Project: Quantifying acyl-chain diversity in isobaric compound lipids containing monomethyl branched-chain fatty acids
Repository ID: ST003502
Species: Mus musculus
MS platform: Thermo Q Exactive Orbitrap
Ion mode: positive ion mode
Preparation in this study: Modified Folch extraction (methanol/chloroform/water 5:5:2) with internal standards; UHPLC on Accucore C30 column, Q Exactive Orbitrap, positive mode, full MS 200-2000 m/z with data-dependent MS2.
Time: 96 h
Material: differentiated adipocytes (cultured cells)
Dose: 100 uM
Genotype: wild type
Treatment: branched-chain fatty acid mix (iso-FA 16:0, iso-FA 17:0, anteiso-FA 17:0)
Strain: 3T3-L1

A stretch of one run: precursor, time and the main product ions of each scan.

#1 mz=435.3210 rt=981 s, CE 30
51.8062 66
60.9135 71
81.4476 100
83.2931 88
95.6991 89
151.5501 84
169.4723 100
264.3940 98
316.7257 93

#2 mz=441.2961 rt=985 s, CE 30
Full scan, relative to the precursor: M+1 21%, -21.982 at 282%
63.0919 16
67.9951 17
105.0092 17
140.9795 18
222.9122 18
317.3394 19
441.2924 100

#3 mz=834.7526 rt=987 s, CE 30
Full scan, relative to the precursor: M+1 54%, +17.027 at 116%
75.8814 23
92.0081 100
92.0131 34
108.8520 24
174.1512 30
281.0519 25

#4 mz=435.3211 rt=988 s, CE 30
58.0643 65
162.9722 76
226.1657 100
377.4621 79
393.0417 86
417.2022 84

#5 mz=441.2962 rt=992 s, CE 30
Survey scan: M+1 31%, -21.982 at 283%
92.0117 14
124.8516 15
212.0015 18
295.0630 15
441.2919 100

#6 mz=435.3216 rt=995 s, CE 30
74.1093 67
92.0097 100
94.0948 62
113.0050 64
149.0233 81
181.1242 75
345.3211 82
350.3882 94

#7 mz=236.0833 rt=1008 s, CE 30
55.9852 6
92.0067 16
92.0126 16
236.0827 100

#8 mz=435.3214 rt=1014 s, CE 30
51.5945 64
55.6837 66
64.4358 75
70.3418 82
78.1950 86
92.0098 100
214.9324 90

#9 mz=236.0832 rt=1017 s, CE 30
53.7780 6
55.8198 5
67.7663 6
77.3115 6
77.4294 6
141.5712 6
236.0830 100

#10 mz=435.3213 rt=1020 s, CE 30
60.0706 71
73.8968 82
83.0616 90
112.9242 84
162.8901 90
211.9285 93
379.9575 89
407.7381 100

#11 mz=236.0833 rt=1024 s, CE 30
92.0101 9
174.0729 8
214.9328 7
236.0823 100

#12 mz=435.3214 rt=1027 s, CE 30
69.8933 44
88.9681 46
91.9959 53
92.0106 70
98.0722 47
149.0235 100
173.8112 50
184.0982 49
241.9506 49
255.7721 48

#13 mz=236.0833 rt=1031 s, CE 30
81.0241 6
118.9762 7
143.9541 6
236.0828 100

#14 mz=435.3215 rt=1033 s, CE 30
77.2891 79
87.8088 79
110.2905 99
174.1373 81
176.7678 100
184.4455 93

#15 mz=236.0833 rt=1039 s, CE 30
50.1304 5
55.4566 6
56.6626 5
60.1088 6
85.0885 6
88.8417 9
93.8030 6
236.0832 100

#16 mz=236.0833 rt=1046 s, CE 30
50.6131 6
61.8832 10
88.5826 8
90.0828 7
94.2657 8
108.4888 7
143.8483 8
152.5672 8
177.4853 7
214.4554 7
236.0825 100

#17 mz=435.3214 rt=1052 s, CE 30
109.8619 65
259.0360 66
337.2439 100
368.2520 70

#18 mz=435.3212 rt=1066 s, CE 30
54.1723 66
77.3540 79
116.3033 74
122.5745 100
161.1405 90
187.7795 83
190.2664 88
406.2693 97

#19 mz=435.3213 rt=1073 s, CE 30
55.0055 87
92.0093 98
189.0921 98
413.7321 100

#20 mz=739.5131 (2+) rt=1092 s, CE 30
106.0401 21
110.8986 19
146.9818 67
162.9553 65
173.1835 21
173.6490 20
183.8893 21
184.0733 37
208.3613 23
306.2438 24
356.4977 24
485.4277 25
576.3151 31
654.2430 32
680.4358 100
693.4399 28
1336.9830 29

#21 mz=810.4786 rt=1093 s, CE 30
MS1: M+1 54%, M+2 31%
68.0065 12
92.0096 30
146.9812 100
501.3171 19
569.4490 39
693.4381 26
792.5567 20

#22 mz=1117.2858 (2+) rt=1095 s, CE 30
188.2709 3
215.4987 3
260.7115 4
392.6917 4
547.4686 31
548.4737 11
569.4526 100
569.5345 6
570.4561 31
683.1037 5
693.4460 60
694.4478 23
752.5178 78
753.5190 29
754.5292 6
952.3441 5

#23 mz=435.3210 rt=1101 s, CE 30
65.3022 86
67.2280 87
74.4244 82
87.4827 83
96.0499 100
111.5675 83
127.1017 85
177.5683 98
178.1827 93

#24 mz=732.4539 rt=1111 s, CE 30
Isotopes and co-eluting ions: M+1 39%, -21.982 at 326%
86.0964 9
92.0104 4
124.9371 7
162.1925 4
167.9794 16
184.0733 100
185.0769 25
185.9998 4
186.0780 10
299.1945 9
355.9133 4
413.2066 16
427.7001 4
435.1881 6
478.2300 9
547.2932 4
623.7008 4
732.4536 20

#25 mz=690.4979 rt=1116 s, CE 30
86.0961 7
124.9992 4
184.0733 100
185.0763 15

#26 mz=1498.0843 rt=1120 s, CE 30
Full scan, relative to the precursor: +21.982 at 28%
124.9994 8
184.0732 100
185.0758 6
765.9392 3

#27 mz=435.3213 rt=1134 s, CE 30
52.0422 59
76.0577 73
94.8753 75
310.0505 100
362.8565 97

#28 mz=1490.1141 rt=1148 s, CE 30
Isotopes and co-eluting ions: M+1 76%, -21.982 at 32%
124.9987 4
184.0731 100

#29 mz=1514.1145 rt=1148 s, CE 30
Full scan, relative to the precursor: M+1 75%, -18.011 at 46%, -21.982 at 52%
146.9805 5
184.0732 100
195.4321 3
216.1905 3
259.3151 4
261.4035 3
394.6724 3
423.1573 3
790.9875 5

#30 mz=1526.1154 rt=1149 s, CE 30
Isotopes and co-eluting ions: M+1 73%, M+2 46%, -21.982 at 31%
110.2926 4
124.9999 7
132.5358 4
149.2289 4
170.1910 4
184.0728 100
214.4031 5
263.3256 3
588.8215 4
615.5975 4
1085.4154 4

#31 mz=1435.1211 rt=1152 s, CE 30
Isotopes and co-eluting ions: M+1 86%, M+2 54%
124.9993 5
184.0733 100

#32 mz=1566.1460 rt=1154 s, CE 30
124.9987 4
184.0728 100
185.0759 7

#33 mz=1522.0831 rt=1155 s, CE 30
124.9995 6
184.0732 100
185.0769 7

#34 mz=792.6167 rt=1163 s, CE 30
86.0964 11
124.9995 4
146.9813 4
184.0728 100
185.0761 6

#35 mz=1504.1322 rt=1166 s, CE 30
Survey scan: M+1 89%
124.9994 5
184.0728 100

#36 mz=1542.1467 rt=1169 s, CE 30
124.9995 4
184.0732 100

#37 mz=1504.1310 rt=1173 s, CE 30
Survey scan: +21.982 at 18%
124.9999 4
184.0732 100
185.0757 5
1081.5986 3

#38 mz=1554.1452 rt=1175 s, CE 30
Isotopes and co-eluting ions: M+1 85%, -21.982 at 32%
124.9991 4
184.0728 100

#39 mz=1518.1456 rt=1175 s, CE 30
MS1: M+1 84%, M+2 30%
124.9993 5
184.0731 100

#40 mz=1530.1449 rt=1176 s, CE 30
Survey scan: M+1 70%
124.9994 5
184.0732 100
746.5624 3

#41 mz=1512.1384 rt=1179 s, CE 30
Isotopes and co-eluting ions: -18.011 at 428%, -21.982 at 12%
124.9994 5
184.0732 100
185.0771 7

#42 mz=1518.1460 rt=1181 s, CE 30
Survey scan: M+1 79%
124.9993 5
184.0732 100

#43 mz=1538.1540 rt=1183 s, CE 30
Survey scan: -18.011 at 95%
124.0825 3
124.9995 5
143.7831 4
184.0731 100
185.0770 6
298.4918 3
418.6788 3
533.8858 4
706.0508 3
1283.7161 4
1362.6945 5
1390.7854 4

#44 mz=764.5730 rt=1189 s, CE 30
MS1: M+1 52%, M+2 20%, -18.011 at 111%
60.0809 4
102.1273 100

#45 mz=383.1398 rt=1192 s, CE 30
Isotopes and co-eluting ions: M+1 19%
81.0697 65
84.9960 68
92.0118 68
109.1007 100
213.1005 74

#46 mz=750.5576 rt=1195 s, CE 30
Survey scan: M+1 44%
88.1119 100
361.2722 4

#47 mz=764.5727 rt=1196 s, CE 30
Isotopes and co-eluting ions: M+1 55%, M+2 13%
60.0807 4
102.1274 100

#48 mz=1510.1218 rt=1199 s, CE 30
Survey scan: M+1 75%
124.9995 4
184.0732 100

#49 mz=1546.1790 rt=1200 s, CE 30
124.9993 6
184.0733 100
185.0762 7

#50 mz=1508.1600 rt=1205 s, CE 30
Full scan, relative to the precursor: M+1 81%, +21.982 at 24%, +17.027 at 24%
125.0001 5
184.0728 100
760.5741 3

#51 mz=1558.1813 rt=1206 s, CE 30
184.0732 100
185.0762 6
1221.1487 4
1472.9653 5

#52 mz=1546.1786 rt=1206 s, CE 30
124.9993 4
184.0733 100
185.0764 7

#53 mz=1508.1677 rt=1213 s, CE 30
124.9995 6
184.0732 100
185.0759 5

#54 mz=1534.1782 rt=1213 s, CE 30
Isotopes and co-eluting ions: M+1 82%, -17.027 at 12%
124.9995 6
184.0731 100

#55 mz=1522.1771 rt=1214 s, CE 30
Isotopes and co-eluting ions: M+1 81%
124.9995 6
184.0732 100
774.5876 4

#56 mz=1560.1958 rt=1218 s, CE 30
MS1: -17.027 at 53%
184.0728 100
185.0758 5
319.3496 3
398.4181 3
1088.3737 4

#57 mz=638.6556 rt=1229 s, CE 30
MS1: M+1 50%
60.0807 4
102.1274 100

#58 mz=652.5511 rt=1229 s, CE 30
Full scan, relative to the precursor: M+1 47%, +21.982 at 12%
74.0962 100
88.1117 77
92.0093 57
413.7397 56
468.3575 54

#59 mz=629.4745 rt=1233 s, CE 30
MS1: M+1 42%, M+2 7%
67.0546 9
69.0044 8
69.0697 12
71.0487 9
81.0697 19
83.0853 12
92.0081 10
237.2195 10
353.2667 29
375.2473 19
395.8120 10
547.4683 18
629.4685 100

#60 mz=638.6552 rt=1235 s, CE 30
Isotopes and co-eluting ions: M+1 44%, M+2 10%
60.0809 4
102.1274 100

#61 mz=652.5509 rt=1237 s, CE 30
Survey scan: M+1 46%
88.1116 34
116.1432 100
119.0216 27
210.7860 30
237.7600 29
419.6776 29
524.1569 28
544.3176 37
610.3711 34

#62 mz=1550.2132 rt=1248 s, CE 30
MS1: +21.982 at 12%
124.9993 4
184.0728 100
185.0758 4
742.9695 3

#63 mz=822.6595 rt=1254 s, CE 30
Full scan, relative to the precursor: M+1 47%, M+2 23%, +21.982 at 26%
86.0959 7
184.0732 100

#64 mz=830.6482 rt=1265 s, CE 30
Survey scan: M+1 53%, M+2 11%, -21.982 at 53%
59.5199 9
96.6329 11
100.5709 11
132.7750 13
150.5581 12
151.2355 11
159.4325 12
184.0736 35
498.4482 15
830.6431 100

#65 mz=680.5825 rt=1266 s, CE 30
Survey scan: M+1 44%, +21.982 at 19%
60.0809 100
61.9622 25
92.0075 35
92.0116 36
98.0794 27
111.9971 30
174.0469 33

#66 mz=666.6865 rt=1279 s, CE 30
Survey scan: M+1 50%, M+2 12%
60.0809 5
102.1274 100

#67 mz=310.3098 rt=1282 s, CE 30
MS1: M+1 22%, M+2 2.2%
92.0080 73
92.0134 30
182.9622 24
234.1798 25
310.3120 100

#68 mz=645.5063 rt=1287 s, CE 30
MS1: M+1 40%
57.0702 11
69.0694 11
71.0854 11
75.9401 8
92.0061 18
92.0122 15
95.0855 13
138.0563 9
249.9545 10
315.8100 9
395.3124 11
556.1176 11
557.4571 15
645.5087 100

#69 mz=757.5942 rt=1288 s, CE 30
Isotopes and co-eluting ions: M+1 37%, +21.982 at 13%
57.0700 80
71.0853 54
81.0698 52
83.0853 58
89.0828 41
95.0854 75
97.1014 47
109.1007 50
121.1014 46
146.9582 46
227.1261 76
393.3366 94
394.3413 94
757.5879 100

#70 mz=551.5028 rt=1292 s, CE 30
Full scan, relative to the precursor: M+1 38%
55.0546 14
57.0700 100
67.0541 18
69.0699 23
71.0854 86
81.0696 57
83.0854 43
85.1010 69
92.0070 13
92.0125 13
92.0349 8
95.0853 68
97.1008 26
109.1004 37
123.1165 22
239.2359 19
482.9218 8
551.4982 72

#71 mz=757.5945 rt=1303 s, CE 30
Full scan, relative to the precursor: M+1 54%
83.0853 48
92.0061 47
92.0117 79
109.1007 36
195.0995 46
204.2392 30
222.2393 34
227.1279 38
378.2662 32
702.8036 34
757.5856 100

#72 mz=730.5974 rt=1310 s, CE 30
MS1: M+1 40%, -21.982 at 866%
65.9029 74
92.0096 100
119.9379 79
236.2484 79
236.2715 91
242.8382 76
244.2418 82
269.9229 76
276.8935 91
294.9576 76
349.6555 85
354.8372 76
464.8470 86
475.2237 86
506.0544 87

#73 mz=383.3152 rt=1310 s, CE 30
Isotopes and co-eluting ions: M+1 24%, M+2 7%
57.0699 100
69.0702 31
71.0490 90
71.0855 75
81.0697 52
85.0648 47
92.0079 90
95.0851 68
259.1597 27
383.3195 91

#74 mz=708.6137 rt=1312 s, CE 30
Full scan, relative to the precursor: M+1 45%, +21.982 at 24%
60.0779 30
60.0808 68
67.0546 33
88.1121 100
92.0071 54
92.0133 70
95.0859 52
407.6621 38
477.8728 42
